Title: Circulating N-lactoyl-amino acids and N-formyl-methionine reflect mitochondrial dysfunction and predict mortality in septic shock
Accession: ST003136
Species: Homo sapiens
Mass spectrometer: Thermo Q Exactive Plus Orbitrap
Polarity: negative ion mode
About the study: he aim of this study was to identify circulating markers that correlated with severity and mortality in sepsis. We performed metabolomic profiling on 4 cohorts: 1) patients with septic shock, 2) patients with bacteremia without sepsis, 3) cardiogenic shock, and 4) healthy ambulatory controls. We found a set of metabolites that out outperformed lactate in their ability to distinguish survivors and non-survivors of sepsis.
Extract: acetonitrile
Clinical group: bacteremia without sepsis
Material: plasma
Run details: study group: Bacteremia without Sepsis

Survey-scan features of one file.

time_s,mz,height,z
87,293.212,7.1e5,-
87,121.029,5.7e5,-
87,419.208,4.9e5,1
87,225.561,4.2e5,-
87,185.155,3.7e5,-
87,248.973,3.5e5,-
87,329.176,3.3e5,1
87,577.484,3.3e5,-
87,132.868,2.7e5,-
87,123.902,2.6e5,-
87,571.437,2.4e5,1
87,270.216,2.4e5,-
87,232.059,2.3e5,-
87,594.482,2.1e5,-
87,223.134,2.0e5,-
87,145.049,2.0e5,-
87,155.061,1.9e5,-
87,447.349,1.9e5,-
87,319.228,1.9e5,-
87,146.025,1.9e5,-
87,84.009,1.8e5,-
87,225.571,1.8e5,-
87,291.125,1.7e5,-
87,183.103,1.6e5,-
87,283.228,1.3e5,-
87,171.103,1.2e5,-
87,590.451,1.0e5,-
87,74.025,9.1e4,-
87,227.129,7.7e4,-
87,99.045,7.6e4,-
87,181.087,7.2e4,-
87,174.056,6.5e4,-
88,142.051,7.8e5,-
88,267.196,3.4e5,-
88,126.017,2.3e5,-
88,376.097,2.2e5,-
88,338.270,2.0e5,-
88,291.196,1.4e5,-
88,134.865,1.4e5,-
88,158.068,1.3e5,-
88,181.135,1.3e5,-
88,449.364,1.0e5,-
88,219.139,1.0e5,-
88,285.243,7.5e4,-
88,313.078,6.8e4,-
88,178.992,6.6e4,-
90,221.155,6.7e5,1
90,194.015,4.3e5,-
90,575.468,3.5e5,-
90,309.171,3.2e5,1
90,331.191,2.7e5,1
90,196.025,2.1e5,-
90,574.456,1.8e5,-
90,312.254,1.7e5,-
90,205.123,1.7e5,-
90,149.133,1.5e5,-
90,852.613,1.4e5,1
90,446.219,1.3e5,-
90,287.223,1.2e5,-
90,159.118,1.2e5,-
90,847.560,1.2e5,1
90,265.181,1.1e5,-
90,893.610,1.1e5,1
90,579.500,9.6e4,-
90,155.083,8.8e4,-
90,502.399,7.9e4,-
90,407.207,6.9e4,-
90,854.590,6.4e4,-
90,269.140,4.9e4,-
90,116.035,4.7e4,-
91,823.561,6.6e5,1
91,241.181,5.5e5,1
91,445.332,4.0e5,1
91,473.364,3.4e5,1
91,209.118,2.9e5,-
91,772.529,2.7e5,1
91,220.147,2.1e5,-
91,93.400,2.1e5,-
91,404.208,1.9e5,-
91,851.594,1.6e5,-
91,849.575,1.3e5,-
91,378.192,1.3e5,-
91,471.348,1.1e5,1
91,821.544,1.1e5,1
91,826.559,9.9e4,-
91,826.596,9.7e4,-
91,310.239,9.7e4,-
91,596.498,8.1e4,-
91,234.976,6.8e4,-
91,187.055,6.0e4,-
91,519.406,5.7e4,-
91,130.931,4.8e4,-
91,115.004,4.8e4,-
91,356.281,4.1e4,-
92,746.513,6.0e5,1
92,748.528,5.0e5,1
92,239.165,4.5e5,1
92,722.513,3.5e5,1
92,163.076,3.3e5,-
92,774.544,2.4e5,1
92,191.108,2.3e5,-
92,750.544,2.3e5,1
92,760.493,2.0e5,-
92,150.056,1.5e5,-
92,368.280,1.2e5,-
92,147.118,1.1e5,-
92,421.333,1.0e5,-
92,517.390,7.1e4,-
92,146.926,5.5e4,-
93,844.606,5.2e5,1
93,284.223,4.4e5,1
93,736.493,4.3e5,1
93,814.561,3.7e5,1
93,155.071,2.2e5,-
93,90.734,1.6e5,-
93,342.265,1.5e5,-
93,171.012,1.5e5,-
93,605.406,1.3e5,-
93,827.596,9.6e4,-
93,239.033,8.7e4,-
93,443.317,8.4e4,-
93,135.056,8.3e4,-
93,181.123,7.9e4,-
93,797.546,7.3e4,-
93,90.845,7.3e4,-
93,425.255,7.0e4,-
93,417.301,5.5e4,-
93,225.124,5.0e4,-
93,609.473,4.4e4,-
93,195.033,3.8e4,-
94,246.075,7.1e5,2
94,799.561,6.7e5,1
94,742.540,4.6e5,1
94,801.576,3.4e5,1
94,716.523,2.9e5,1
94,385.169,2.7e5,1
94,419.317,1.2e5,-
94,489.322,9.6e4,-
94,195.103,6.7e4,-
94,507.369,6.6e4,-
94,352.057,6.0e4,-
94,804.577,5.8e4,-
94,90.958,5.6e4,-
94,282.207,5.6e4,-
94,509.385,4.8e4,-
94,535.400,4.6e4,-
94,171.020,3.7e4,-
95,215.165,5.5e5,1
95,243.196,5.5e5,1
95,315.254,3.8e5,1
95,790.563,2.9e5,1
95,211.025,2.6e5,1
95,121.102,2.6e5,-
95,155.108,2.3e5,-
95,232.119,1.6e5,-
95,313.239,1.5e5,-
95,194.046,1.4e5,-
95,178.959,1.3e5,-
95,173.072,1.2e5,-
95,387.185,1.1e5,-
95,537.416,1.0e5,-
95,265.075,1.0e5,-
95,479.338,7.8e4,-
95,489.359,5.3e4,-
95,391.286,5.1e4,-
95,463.343,4.3e4,-
95,123.045,4.3e4,-
95,505.354,3.3e4,-
97,360.102,7.5e5,1
97,509.288,5.8e5,-
97,221.082,5.5e5,-
97,759.566,5.3e5,1
97,211.134,5.1e5,1
97,857.518,4.1e5,1
97,253.145,3.7e5,-
97,861.550,3.7e5,1
97,183.103,3.5e5,-
97,163.040,3.4e5,-
97,151.040,3.3e5,-
97,411.203,3.2e5,-
97,173.118,3.2e5,-
97,202.051,3.2e5,-
97,128.035,2.9e5,-
97,201.150,2.9e5,-
97,833.519,2.7e5,-
97,883.534,2.2e5,1
97,153.103,2.0e5,-
97,835.533,2.0e5,-
97,787.597,1.9e5,1
97,461.368,1.8e5,-
97,733.550,1.6e5,1
97,199.134,1.4e5,-
97,433.332,1.3e5,-
97,311.223,1.3e5,-
97,199.098,1.1e5,-
97,267.091,8.4e4,-
97,234.077,8.4e4,-
97,82.954,7.7e4,-
97,217.062,6.1e4,-
97,229.181,5.9e4,-
97,481.354,5.8e4,-
97,427.216,5.4e4,-
97,201.113,5.3e4,-
97,197.049,4.5e4,-
97,227.165,4.4e4,-
97,487.343,3.7e4,-
98,761.581,6.5e5,1
98,138.056,2.8e5,-
98,744.567,1.1e5,1
98,314.097,1.1e5,-
98,869.674,7.0e4,-
98,134.866,5.2e4,-
98,128.260,4.4e4,-
98,747.567,3.6e4,-
98,171.066,3.4e4,-
99,85.030,2.6e5,-
99,132.970,2.6e5,-
99,102.064,1.8e5,-
99,439.374,1.2e5,-
99,136.891,1.0e5,-
99,281.101,9.6e4,-
99,131.978,9.5e4,-
99,423.239,9.4e4,-
99,222.114,9.3e4,-
99,131.973,5.5e4,-
99,227.033,4.8e4,-
99,207.066,4.6e4,-
99,85.066,4.4e4,-
99,423.098,3.7e4,-
99,219.077,3.2e4,-
99,120.038,2.9e4,-
100,247.082,7.5e5,1
100,177.040,6.0e5,1
100,141.092,5.6e5,1
100,197.082,5.4e5,1
100,211.059,4.0e5,1
100,226.018,1.6e5,-
100,157.050,1.1e5,-
100,200.093,7.3e4,-
100,139.088,6.5e4,-
100,150.002,5.9e4,-
100,297.124,5.7e4,-
100,160.025,4.7e4,-
100,99.045,3.7e4,-
100,843.553,3.0e4,-
101,626.346,6.1e5,1
101,565.363,6.1e5,1
101,389.044,5.4e5,-
101,309.078,4.7e5,1
101,372.073,4.6e5,-
101,628.362,3.0e5,1
101,528.309,2.5e5,1
101,506.324,1.9e5,-
101,391.041,1.8e5,-
101,672.389,1.8e5,-
101,650.404,1.7e5,1
101,605.323,1.7e5,-
101,223.170,1.6e5,-
101,587.347,1.5e5,-
101,93.035,1.4e5,-
101,604.326,1.3e5,-
101,609.331,1.1e5,-
101,584.357,9.0e4,-
101,211.097,7.1e4,-
101,508.339,7.0e4,-
101,483.131,6.7e4,-
101,128.072,6.4e4,-
101,588.330,5.3e4,-
101,149.061,4.5e4,-
101,223.097,3.7e4,-
101,424.198,3.4e4,-
101,289.090,2.8e4,-
103,110.958,7.5e5,-
103,600.331,6.8e5,1
103,526.295,6.5e5,1
103,254.623,6.0e5,2
103,568.362,2.4e5,-
103,129.007,2.2e5,-
103,583.338,1.8e5,-
103,504.308,1.8e5,1
103,566.347,1.3e5,-
103,648.389,1.2e5,-
103,583.315,1.1e5,-
103,129.106,1.0e5,-
103,449.255,9.9e4,-
103,566.385,7.0e4,-
103,231.048,5.8e4,-
103,435.252,5.3e4,-
103,187.098,4.0e4,-
103,84.029,2.9e4,-
104,557.321,6.5e5,1
104,556.326,5.8e5,-
104,624.388,4.3e5,1
104,540.330,3.8e5,1
104,576.331,2.5e5,1
104,91.030,1.9e5,-
104,502.296,1.7e5,1
104,197.155,1.6e5,-
104,581.321,1.5e5,-
104,409.236,1.1e5,-
104,112.954,5.9e4,-
104,138.589,5.3e4,-
104,116.934,3.3e4,-
104,425.123,2.6e4,-
104,389.291,2.5e4,-
105,535.315,2.6e5,1
105,555.306,8.4e4,-
105,161.913,5.6e4,-
106,498.262,1.3e5,-
106,129.066,7.3e4,-
106,398.124,3.9e4,-
106,191.056,3.8e4,-
106,427.216,2.7e4,-
106,102.056,2.6e4,-
106,829.607,2.3e4,-
107,131.061,4.9e5,-
107,109.041,1.2e5,-
107,214.033,1.0e5,-
107,167.035,8.3e4,-
107,162.940,4.7e4,-
107,821.569,4.5e4,-
107,194.043,4.0e4,-
107,819.553,3.3e4,-
107,872.693,2.7e4,-
107,169.017,2.7e4,-
107,92.975,2.6e4,-
107,167.071,2.3e4,-
108,452.278,7.8e5,1
108,129.104,2.1e5,-
108,526.315,2.1e5,1
108,885.550,1.5e5,1
108,760.569,1.1e5,-
108,394.056,9.7e4,-
108,281.101,9.5e4,-
108,298.115,7.1e4,-
108,411.202,6.2e4,-
108,474.262,6.1e4,-
108,883.533,4.0e4,-
108,734.553,3.2e4,-
108,139.076,2.4e4,-
110,389.044,5.0e5,1
110,300.131,5.0e5,1
110,129.007,1.7e5,-
110,249.059,1.1e5,-
110,164.035,9.2e4,-
110,169.048,6.9e4,-
110,216.078,6.7e4,-
110,471.104,6.1e4,-
110,468.094,5.7e4,-
110,98.036,5.4e4,-
110,857.518,4.3e4,-
110,263.023,2.8e4,-
110,143.991,2.4e4,-
111,117.030,7.7e5,-
111,233.064,4.3e5,1
111,450.263,1.1e5,-
111,101.981,5.5e4,-
111,861.550,4.3e4,-
111,119.947,3.2e4,-
111,820.567,2.7e4,-
111,153.019,2.2e4,-
112,116.043,7.7e5,-
112,124.052,3.5e5,-
112,171.103,1.4e5,-
112,288.105,1.1e5,-
112,285.095,1.1e5,-
112,331.061,8.9e4,-
112,134.007,8.9e4,-
112,172.088,5.1e4,-
112,268.997,4.9e4,-
112,439.374,4.0e4,-
112,147.946,2.2e4,-
113,283.109,3.6e5,-
113,199.018,4.3e4,-
113,445.296,2.8e4,-
113,581.240,2.5e4,-
115,286.116,3.0e5,1
115,83.036,5.5e4,-
115,133.051,5.3e4,-
115,367.037,4.6e4,-
116,206.045,6.0e5,-
116,112.052,3.8e5,1
116,92.035,2.7e5,-
116,208.042,1.9e5,1
116,197.043,1.8e5,1
116,99.007,9.7e4,-
116,213.017,7.7e4,-
116,186.077,7.0e4,-
116,183.066,5.9e4,-
116,171.056,4.8e4,-
116,144.030,3.1e4,-
116,658.373,3.0e4,-
116,166.014,2.6e4,-
116,120.017,2.4e4,-
117,94.981,7.3e5,-
117,254.982,6.6e5,1
117,87.045,5.2e5,1
117,145.087,2.3e5,-
117,76.970,1.0e5,-
117,160.040,6.8e4,-
